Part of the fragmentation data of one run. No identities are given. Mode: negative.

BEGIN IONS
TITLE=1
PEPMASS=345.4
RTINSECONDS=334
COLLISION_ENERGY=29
313.3 999
314.3 212
327.3 13
331.2 277
332.3 74
END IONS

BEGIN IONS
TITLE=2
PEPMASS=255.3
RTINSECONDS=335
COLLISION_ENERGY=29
237.1 121
238.1 20
255.2 999
END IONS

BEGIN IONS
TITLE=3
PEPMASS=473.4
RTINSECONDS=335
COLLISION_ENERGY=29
205.1 154
206.2 34
267.1 47
268.1 8
401.3 6
416.4 10
417.4 5
443.4 29
444.5 16
457.4 158
458.4 184
459.4 38
473.4 999
END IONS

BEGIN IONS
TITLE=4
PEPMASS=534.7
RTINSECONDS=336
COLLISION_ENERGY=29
235.1 344
255.3 239
280.9 133
297.1 156
299.2 432
401.3 286
403.3 999
443.4 185
445.4 226
473.5 104
502.2 156
503.5 161
505.6 124
519.3 141
END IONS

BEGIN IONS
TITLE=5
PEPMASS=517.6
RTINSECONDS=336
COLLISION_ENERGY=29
325.5 12
341.4 40
342.3 11
384.4 25
385.5 683
386.5 165
427.5 999
428.5 268
487.5 38
501.4 16
517.4 44
END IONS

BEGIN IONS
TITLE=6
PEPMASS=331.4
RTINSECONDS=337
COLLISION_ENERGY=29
313.2 999
314.3 210
331.2 224
END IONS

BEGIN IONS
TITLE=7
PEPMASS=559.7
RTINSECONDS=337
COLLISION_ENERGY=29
427.4 999
428.4 336
559.6 17
END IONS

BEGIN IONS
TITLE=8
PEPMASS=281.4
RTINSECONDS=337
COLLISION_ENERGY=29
97.8 17
140.8 18
148.8 52
170.9 27
190.8 23
224.1 50
225.2 18
238.4 44
251.0 27
254.3 63
261.2 25
263.1 926
264.1 206
281.1 999
END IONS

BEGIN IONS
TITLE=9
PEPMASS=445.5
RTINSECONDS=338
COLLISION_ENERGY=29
191.0 126
192.0 14
295.2 56
313.2 999
314.3 220
331.3 184
332.3 44
415.4 383
416.3 138
427.4 142
428.4 56
END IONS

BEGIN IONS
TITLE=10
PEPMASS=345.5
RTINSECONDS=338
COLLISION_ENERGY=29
313.3 999
314.3 234
327.3 13
331.2 270
332.3 73
END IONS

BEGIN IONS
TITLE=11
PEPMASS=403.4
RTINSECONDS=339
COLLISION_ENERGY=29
148.8 105
149.9 12
295.3 13
313.3 771
314.3 163
331.3 155
332.3 35
385.4 21
387.3 999
388.3 297
END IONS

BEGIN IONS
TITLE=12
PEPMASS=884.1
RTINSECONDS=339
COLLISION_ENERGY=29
623.7 30
722.7 324
723.5 150
749.3 218
750.5 67
762.9 28
808.0 186
808.6 999
820.0 48
820.8 52
821.7 50
822.5 33
865.4 22
873.9 50
END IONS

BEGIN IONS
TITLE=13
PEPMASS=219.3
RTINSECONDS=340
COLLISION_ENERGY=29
132.9 274
134.0 117
135.0 17
146.9 86
148.0 135
149.0 22
162.0 41
176.0 29
189.3 19
190.1 46
203.2 14
204.1 11
205.1 11
219.0 999
END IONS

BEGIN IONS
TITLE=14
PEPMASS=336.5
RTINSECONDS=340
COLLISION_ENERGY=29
114.8 69
169.2 155
224.4 109
251.3 160
262.2 69
273.1 132
291.3 91
292.7 115
303.7 133
315.4 169
317.3 298
318.5 482
319.5 999
320.4 93
END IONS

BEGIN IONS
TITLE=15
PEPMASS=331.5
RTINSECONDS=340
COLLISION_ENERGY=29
313.3 999
314.3 230
331.2 254
END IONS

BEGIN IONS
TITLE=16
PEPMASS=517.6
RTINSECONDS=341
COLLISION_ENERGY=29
341.5 44
342.5 16
385.4 707
386.4 194
427.4 999
428.5 304
487.5 49
488.5 24
501.6 16
517.5 48
END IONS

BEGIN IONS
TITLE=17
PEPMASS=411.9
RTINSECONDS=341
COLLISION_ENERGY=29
323.5 404
346.8 282
349.6 611
352.4 370
365.4 840
366.3 982
367.3 498
369.5 247
379.2 377
382.3 270
385.4 627
392.4 999
393.6 695
394.4 310
END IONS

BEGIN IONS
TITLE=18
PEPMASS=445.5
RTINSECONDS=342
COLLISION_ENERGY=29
191.0 112
192.1 18
295.3 45
296.3 12
313.4 999
314.4 200
331.3 183
332.5 47
415.4 378
416.4 135
427.5 136
428.4 54
END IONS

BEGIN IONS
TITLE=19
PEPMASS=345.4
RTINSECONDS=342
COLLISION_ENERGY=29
313.3 999
314.3 233
327.3 11
331.2 270
332.4 78
END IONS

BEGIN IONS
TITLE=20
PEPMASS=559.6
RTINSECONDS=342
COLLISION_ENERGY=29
427.4 999
428.5 295
559.6 12
END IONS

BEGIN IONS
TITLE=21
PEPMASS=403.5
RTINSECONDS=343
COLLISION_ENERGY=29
148.9 106
149.9 11
295.3 15
313.2 772
314.3 183
331.3 166
332.3 38
385.5 16
387.4 999
388.4 280
END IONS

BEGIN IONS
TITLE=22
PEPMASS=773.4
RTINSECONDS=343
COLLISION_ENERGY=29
277.1 999
513.1 100
641.8 163
757.6 12
END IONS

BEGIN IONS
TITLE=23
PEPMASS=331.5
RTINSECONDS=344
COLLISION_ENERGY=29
313.3 999
314.3 245
331.3 241
END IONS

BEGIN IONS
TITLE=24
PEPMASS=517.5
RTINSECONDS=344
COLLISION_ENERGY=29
279.3 15
280.3 29
325.5 11
341.4 36
385.3 620
386.4 198
427.4 999
428.5 305
487.4 37
488.3 13
501.4 20
502.5 12
517.8 37
END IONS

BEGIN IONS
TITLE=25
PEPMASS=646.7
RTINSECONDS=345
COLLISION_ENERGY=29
263.2 136
364.5 143
365.4 334
390.5 514
391.5 164
406.4 107
598.6 87
614.7 228
615.7 134
616.8 460
617.8 173
627.7 999
628.8 548
629.8 174
END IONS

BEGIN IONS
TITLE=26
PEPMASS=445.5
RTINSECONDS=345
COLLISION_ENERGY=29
190.9 125
192.1 15
295.3 56
296.3 13
313.3 999
314.2 196
331.3 173
332.4 45
415.4 386
416.4 124
427.5 133
428.5 49
END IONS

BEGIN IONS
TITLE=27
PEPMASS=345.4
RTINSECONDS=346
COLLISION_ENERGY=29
313.3 999
314.2 236
327.5 12
331.4 283
332.3 68
END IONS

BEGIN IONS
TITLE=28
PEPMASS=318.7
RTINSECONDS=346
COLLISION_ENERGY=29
192.2 22
197.0 24
249.2 21
281.0 26
285.4 89
291.2 25
297.8 224
298.5 999
299.6 71
301.3 34
303.0 26
304.0 21
305.0 48
318.4 971
END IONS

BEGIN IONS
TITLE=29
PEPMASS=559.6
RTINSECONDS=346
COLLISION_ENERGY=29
427.4 999
428.4 358
559.7 13
END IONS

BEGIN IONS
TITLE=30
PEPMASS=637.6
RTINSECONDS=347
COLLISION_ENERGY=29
317.5 999
318.5 950
319.7 20
353.5 20
378.4 25
379.4 19
504.4 10
505.4 270
506.5 78
603.7 18
605.8 31
606.7 10
637.8 15
END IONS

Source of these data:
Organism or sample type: Nicotiana tabacum
Run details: method: LC-MS negative ion mode, Thermo LTQ; material: leaf; strain: White Burley
Study: M-CMV infected Nicotiana tabacum
Repository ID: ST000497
